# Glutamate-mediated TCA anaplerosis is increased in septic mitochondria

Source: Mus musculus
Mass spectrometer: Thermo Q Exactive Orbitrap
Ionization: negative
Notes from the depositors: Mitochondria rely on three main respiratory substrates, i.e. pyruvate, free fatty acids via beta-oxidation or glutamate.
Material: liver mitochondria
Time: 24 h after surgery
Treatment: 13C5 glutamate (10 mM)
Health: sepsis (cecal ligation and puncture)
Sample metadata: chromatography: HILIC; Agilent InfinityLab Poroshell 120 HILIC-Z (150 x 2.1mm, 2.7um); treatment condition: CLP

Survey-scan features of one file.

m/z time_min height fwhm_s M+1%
89.025 14.29 1.1e6 185 3
127.002 14.29 8.8e5 197 -
147.030 14.29 6.0e5 13 -
152.047 14.29 4.4e5 8 -
119.035 14.29 3.0e5 17 -
161.046 14.29 2.8e5 104 -
94.981 14.29 2.5e5 163 -
361.103 14.31 2.3e5 10 17
151.063 14.33 3.2e5 10 -
305.024 14.34 5.0e5 189 11
161.082 14.34 3.6e5 24 -
214.182 14.35 2.7e6 16 -
181.010 14.35 5.3e5 169 -
316.189 14.35 4.9e5 11 15
246.982 14.39 3.1e5 185 -
139.007 14.41 3.6e5 15 -
320.162 14.42 4.0e5 10 16
151.063 14.42 2.8e5 10 -
214.182 14.48 2.5e6 5 -
188.057 14.50 2.9e6 2 -
307.131 14.50 3.3e5 11 19
315.097 14.51 1.3e6 9 16
587.031 14.51 5.1e5 10 15
397.101 14.51 2.3e5 9 20
565.049 14.52 1.9e6 9 16
330.168 14.52 4.3e5 13 -
301.081 14.53 1.1e6 9 14
383.085 14.53 2.3e5 9 16
261.089 14.54 1.2e6 9 14
164.072 14.54 3.9e5 11 -
344.220 14.55 4.0e5 19 17
133.052 14.56 2.5e5 11 -
193.074 14.57 1.7e6 8 2
144.067 14.57 6.2e5 12 -
346.057 14.57 4.7e5 9 12
302.152 14.58 1.4e6 13 19
315.133 14.58 1.2e6 11 17
210.039 14.58 8.5e5 8 9
318.110 14.58 6.1e5 8 19
606.076 14.59 1.7e6 8 18
128.036 14.59 9.6e5 9 -
375.155 14.59 8.0e5 12 20
628.057 14.59 3.3e5 8 19
119.035 14.59 2.4e5 7 -
151.063 14.60 2.7e5 6 -
145.051 14.62 7.2e5 17 7
167.033 14.63 3.5e5 15 -
103.040 14.70 5.0e6 2 -
205.074 14.72 1.3e6 9 -
160.080 14.74 2.5e5 9 -
150.031 14.75 2.2e6 4 -
151.063 14.75 2.9e5 8 -
214.182 14.76 2.9e6 23 -
105.038 14.76 1.2e6 17 -
172.013 14.76 5.8e5 8 -
119.035 14.76 2.5e5 12 -
254.017 14.76 2.2e5 8 -
298.132 14.79 1.2e6 10 11
375.118 14.79 2.4e5 10 24
267.082 14.80 3.0e5 20 -
315.097 14.81 4.4e5 11 18
166.997 14.83 4.0e5 16 -
145.015 14.85 1.8e6 17 -
101.025 14.85 1.5e6 193 -
119.035 14.85 2.6e5 6 -
186.114 14.89 3.8e5 39 -
151.063 14.89 2.7e5 10 -
332.126 14.94 4.2e5 10 17
261.129 15.00 5.1e6 16 13
343.132 15.00 3.0e5 18 -
151.063 15.00 2.6e5 11 -
119.035 15.03 2.6e5 8 -
103.040 15.05 4.7e6 2 -
245.079 15.06 1.5e6 8 10
307.167 15.08 5.9e5 17 -
360.178 15.09 3.2e5 9 14
264.111 15.11 5.8e5 9 -
119.035 15.11 2.3e5 4 -
282.949 15.12 3.6e5 66 -
259.094 15.13 2.0e6 8 11
200.946 15.16 1.1e6 64 -
178.964 15.16 4.6e5 38 -
88.988 15.17 7.5e5 21 -
260.874 15.18 3.3e5 31 -
238.892 15.18 2.6e5 30 -
118.942 15.19 4.6e5 34 -
194.928 15.19 3.2e5 11 -
268.167 15.19 2.9e5 16 -
336.860 15.19 2.7e5 21 -
98.956 15.20 9.0e5 31 -
216.910 15.21 9.8e5 27 -
344.220 15.22 4.6e5 18 20
314.209 15.23 2.3e5 14 18
131.072 15.24 1.2e6 21 6
115.040 15.24 7.8e5 58 6
205.036 15.24 3.3e5 18 -
119.035 15.24 3.0e5 8 -
148.953 15.25 2.4e6 4 -
382.101 15.27 1.1e6 8 16
429.237 15.27 2.5e5 9 22
148.953 15.30 3.1e6 7 1
214.182 15.31 3.0e6 27 -
345.144 15.31 9.1e5 13 16
151.063 15.31 2.4e5 6 -
366.147 15.32 2.3e5 10 24
372.215 15.32 2.3e5 18 24
296.185 15.32 2.3e5 122 20
332.126 15.37 1.4e6 10 18
354.108 15.37 2.4e5 9 17
151.063 15.37 2.2e5 4 -
265.084 15.38 1.0e6 9 12
148.953 15.42 2.7e6 3 -
119.035 15.42 2.6e5 5 -
110.976 15.43 1.0e6 137 -
113.022 15.43 9.9e5 186 -
136.041 15.43 4.5e5 476 -
151.063 15.43 2.3e5 12 -
318.110 15.44 8.3e5 10 17
148.953 15.49 3.8e6 4 -
159.067 15.50 3.1e5 17 -
280.160 15.51 1.2e6 36 13
357.090 15.52 1.1e6 11 12
678.014 15.54 2.4e5 9 -
558.066 15.55 2.1e6 9 15
580.048 15.56 4.9e5 11 18
560.001 15.60 2.4e5 11 -
379.137 15.61 8.9e5 9 14
145.087 15.62 2.4e6 14 -
538.019 15.62 2.9e5 11 17
462.033 15.63 1.1e6 11 15
319.098 15.63 2.5e5 10 -
103.040 15.66 5.2e6 4 -
177.041 15.66 4.1e5 22 -
148.041 15.76 5.2e5 255 -
103.040 15.77 5.0e6 4 -
96.960 15.77 4.8e6 3 -
129.092 15.77 1.2e6 15 6
201.026 15.77 1.2e6 224 -
173.082 15.77 1.1e6 54 -
96.960 15.79 4.1e6 3 -
255.086 15.81 2.8e5 17 -
119.035 15.86 2.6e5 5 -
156.895 15.86 2.4e5 26 -
333.113 15.87 1.4e6 11 15
87.045 15.88 5.2e6 3 -
338.130 15.88 4.4e5 12 11
162.894 15.89 4.1e5 25 -
159.894 15.89 2.9e5 23 -
160.893 15.89 2.8e5 24 -
263.013 15.89 2.5e5 197 -
283.029 15.89 2.4e5 199 -
119.035 15.90 2.6e5 2 -
314.209 15.92 2.4e5 11 18
87.045 15.95 4.7e6 4 -
300.194 15.99 3.0e5 12 18
119.035 15.99 2.8e5 7 -
472.279 16.01 2.4e5 10 23
176.101 16.03 3.7e5 17 9
161.082 16.03 3.5e5 21 -
175.098 16.07 3.8e6 20 -
371.231 16.07 3.2e5 12 21
316.168 16.09 2.3e5 15 -
328.225 16.12 2.7e5 16 -
103.040 16.19 3.4e6 4 -
87.045 16.20 4.8e6 4 -
247.040 16.20 2.8e5 9 11
119.035 16.21 2.3e5 13 -
103.040 16.22 5.2e6 20 -
366.147 16.24 3.1e5 11 22
261.056 16.25 3.0e5 10 12
119.035 16.33 2.3e5 5 -
73.030 16.34 8.4e5 42 -
227.091 16.35 2.7e6 20 9
309.094 16.36 3.4e5 21 -
119.035 16.36 2.8e5 5 -
226.055 16.40 2.9e5 259 -
173.010 16.41 8.5e5 10 7
129.020 16.42 4.7e5 12 -
302.152 16.43 5.3e5 11 19
111.009 16.43 4.3e5 14 -
191.020 16.45 3.0e6 13 7
143.035 16.46 2.3e5 13 -
243.136 16.47 1.6e6 12 -
94.030 16.48 1.2e6 258 -
138.020 16.48 3.4e5 18 -
163.004 16.48 2.5e5 6 -
182.046 16.49 2.3e5 11 -
257.152 16.52 2.2e5 13 18
119.035 16.53 2.7e5 7 -
103.040 16.56 5.0e6 19 -
87.045 16.59 5.2e6 2 -
214.182 16.60 2.6e6 128 -
368.243 16.60 3.2e5 24 20
286.240 16.61 4.6e6 27 18
159.103 16.62 2.5e6 39 -
119.035 16.62 2.6e5 7 -
314.210 16.63 3.8e5 21 19
87.045 16.65 4.7e6 3 -
157.087 16.66 4.7e5 230 -
300.194 16.67 5.1e5 15 -
87.045 16.68 4.7e6 2 -
409.139 16.68 2.6e5 22 26
327.136 16.70 2.1e6 23 19
87.045 16.74 4.6e6 4 -
110.976 16.76 1.2e6 60 -
119.035 16.77 2.4e5 6 -
87.045 16.86 5.2e6 2 -
103.040 16.86 4.4e6 5 -
119.035 16.86 2.7e5 7 -
103.040 16.90 3.6e6 4 -
191.020 16.90 6.6e5 13 7
129.056 16.95 4.5e5 40 9
119.035 16.95 2.4e5 20 -
159.103 16.96 3.4e6 19 -
87.045 17.02 4.5e6 5 -
121.030 17.02 2.1e6 12 7
103.040 17.03 4.4e6 12 -
127.077 17.07 3.0e5 40 -
159.103 17.08 4.7e6 6 -
111.082 17.08 1.1e6 28 7
172.098 17.08 9.2e5 39 9
155.072 17.08 4.9e5 34 -
87.045 17.10 4.8e6 4 -
103.040 17.14 3.3e6 2 -
325.175 17.21 8.0e5 16 14
199.182 17.21 2.4e5 14 -
103.040 17.24 3.2e6 2 -
87.045 17.26 4.8e6 4 -
103.040 17.28 4.1e6 9 -
119.035 17.28 2.3e5 4 -
320.162 17.30 4.8e5 12 -
334.124 17.30 3.3e5 11 18
87.045 17.33 4.9e6 4 -
385.247 17.35 4.4e5 13 -
119.035 17.46 2.3e5 13 -
244.175 17.49 1.8e6 31 6
103.040 17.49 2.9e6 4 -
119.035 17.62 2.3e5 4 -
159.099 17.66 2.6e5 7 -
103.040 17.71 3.7e6 19 -
288.183 17.74 2.7e5 75 -
89.025 17.77 6.1e5 5 -
96.960 17.77 5.7e5 2 -
148.041 17.77 4.5e5 20 -
121.030 17.80 8.7e5 2 -
96.960 17.81 6.3e5 3 -
134.047 17.81 6.0e5 6 -
323.110 17.83 8.8e5 40 -
285.133 17.83 2.8e5 14 -
121.030 17.85 8.2e5 7 -
159.099 17.86 7.7e5 8 -
119.035 17.86 2.2e5 6 -
96.960 17.87 5.6e5 2 -
89.025 17.88 6.5e5 7 -
134.047 17.88 6.0e5 4 -
159.098 17.88 3.0e5 12 -
127.015 17.89 9.2e5 6 -
159.106 17.90 6.2e5 8 -
122.025 17.91 8.9e5 8 -
134.048 17.94 6.3e5 12 -
121.030 17.97 7.8e5 6 -
103.040 18.02 3.5e6 7 -
110.976 18.02 1.2e6 66 -
127.015 18.02 8.6e5 7 -
89.025 18.02 6.5e5 12 -
295.113 18.03 1.6e6 10 -
96.960 18.03 5.7e5 6 -
372.215 18.05 2.3e5 11 -
296.116 18.06 2.3e5 10 -
101.025 18.07 6.4e5 4 -
127.015 18.08 8.7e5 3 -
156.103 18.09 9.9e5 3 -
159.100 18.10 7.2e5 5 -
423.199 18.11 4.6e5 17 22
122.025 18.12 7.9e5 12 -
96.960 18.12 6.6e5 3 -
341.195 18.13 2.7e6 15 18
286.240 18.13 2.4e6 43 18
75.009 18.13 7.1e5 18 -
119.035 18.13 2.2e5 9 -
319.213 18.15 7.2e5 16 -
103.040 18.16 3.3e6 3 -
134.047 18.16 6.2e5 4 -
101.025 18.17 7.4e5 6 -
96.960 18.17 5.8e5 6 -
122.025 18.20 7.3e5 5 -
145.087 18.24 2.7e6 2 -
121.030 18.24 7.1e5 4 -
316.167 18.26 2.2e5 12 -
122.025 18.28 6.5e5 4 -
119.035 18.28 2.2e5 6 -
145.087 18.30 4.6e6 4 -
145.087 18.32 4.4e6 3 -
103.040 18.32 3.1e6 4 -
103.040 18.38 3.7e6 9 -
142.124 18.38 5.8e5 75 -
119.035 18.40 2.2e5 9 -
348.194 18.45 2.3e5 13 -
103.040 18.49 3.9e6 7 -
226.055 18.51 2.7e5 224 -
174.060 18.54 3.8e5 10 8
295.113 18.55 1.0e6 11 15
103.040 18.57 3.6e6 4 -
119.035 18.57 2.2e5 5 -
316.167 18.58 5.8e5 11 19
344.220 18.58 3.5e5 12 -
73.030 18.60 5.0e5 26 5
146.091 18.64 9.1e5 28 4
227.091 18.64 8.9e5 23 10
103.040 18.71 3.8e6 4 -
263.141 18.72 2.8e6 10 14
165.020 18.75 1.2e6 15 8
324.115 18.75 3.5e5 11 -
319.098 18.76 2.4e5 11 13
103.040 18.79 3.9e6 2 -
121.030 18.79 1.1e6 198 -
144.067 18.79 4.1e5 42 -
103.040 18.84 3.7e6 2 -
103.040 18.88 4.2e6 6 -
372.215 18.94 3.8e5 11 18
399.263 18.94 2.3e5 11 21
371.231 18.96 3.5e5 10 18
344.220 18.97 3.1e5 14 -
110.976 19.04 1.3e6 39 -
174.114 19.04 4.9e5 58 -
119.035 19.04 2.3e5 12 -
94.030 19.05 9.9e5 213 -
394.247 19.05 2.8e5 14 20
148.041 19.09 4.4e5 290 -
406.200 19.09 2.3e5 10 20
103.040 19.15 3.6e6 4 -
359.160 19.15 1.6e6 9 18
150.002 19.15 5.4e5 55 -
441.163 19.15 2.6e5 10 -
316.167 19.18 2.1e6 9 18
362.209 19.20 2.9e5 24 22
398.171 19.20 2.5e5 9 26
354.241 19.21 2.6e5 11 -
119.035 19.23 2.7e5 4 -
113.022 19.24 5.7e5 56 -
328.225 19.24 3.6e5 14 20
364.189 19.24 2.4e5 14 25
343.244 19.26 2.3e5 12 -
131.072 19.28 2.6e5 36 -
358.236 19.28 3.7e5 17 -
119.035 19.28 2.8e5 4 -
388.225 19.28 2.3e5 5 20
175.098 19.29 2.8e6 19 8
342.241 19.29 1.3e6 11 -
348.194 19.30 2.5e5 11 20
378.205 19.31 4.3e5 14 24
119.035 19.32 2.3e5 29 -
374.213 19.34 5.3e5 10 18
330.183 19.34 4.0e5 10 -
415.319 19.34 3.4e5 8 26
345.277 19.34 3.0e5 11 20
241.193 19.35 3.5e5 9 -
285.256 19.35 2.3e5 9 -
356.256 19.36 3.8e5 9 25
388.229 19.37 4.4e5 9 17
227.177 19.37 3.3e5 11 -
441.164 19.37 3.0e5 9 24
246.982 19.37 2.8e5 38 -
142.021 19.38 1.2e6 135 -
181.010 19.38 3.7e5 37 -
223.021 19.39 3.0e6 86 -
127.002 19.41 1.5e6 127 -
387.027 19.41 9.3e5 44 14
156.991 19.41 2.6e5 62 -
305.024 19.42 2.1e6 58 9
365.033 19.42 1.4e6 15 11
202.029 19.42 6.9e5 17 -
345.016 19.42 6.2e5 12 10
263.013 19.42 5.8e5 26 -
469.031 19.42 2.3e5 33 -
202.027 19.43 1.4e6 16 18
284.030 19.43 2.6e5 14 -
203.024 19.45 1.5e6 18 6
283.029 19.46 2.8e6 16 -
447.036 19.46 5.7e5 14 -
187.010 19.46 4.9e5 15 14
229.057 19.46 3.7e5 15 14
285.027 19.46 3.6e5 16 -
383.119 19.46 3.0e5 16 18
350.152 19.47 4.5e5 17 -
185.031 19.47 2.5e5 16 -
301.115 19.47 2.3e5 16 -
241.070 19.47 2.2e5 14 -
463.014 19.48 4.1e5 19 -
359.016 19.49 2.3e5 13 -
214.182 19.51 3.2e6 59 -
189.009 19.51 1.1e6 23 6
237.075 19.51 5.9e5 17 11
147.020 19.51 4.7e5 397 -
189.980 19.51 2.9e5 22 -
220.997 19.51 2.6e5 23 -
338.999 19.51 2.5e5 19 -
299.007 19.52 2.5e6 23 -
111.082 19.52 1.2e6 20 8
155.072 19.52 4.3e5 30 -
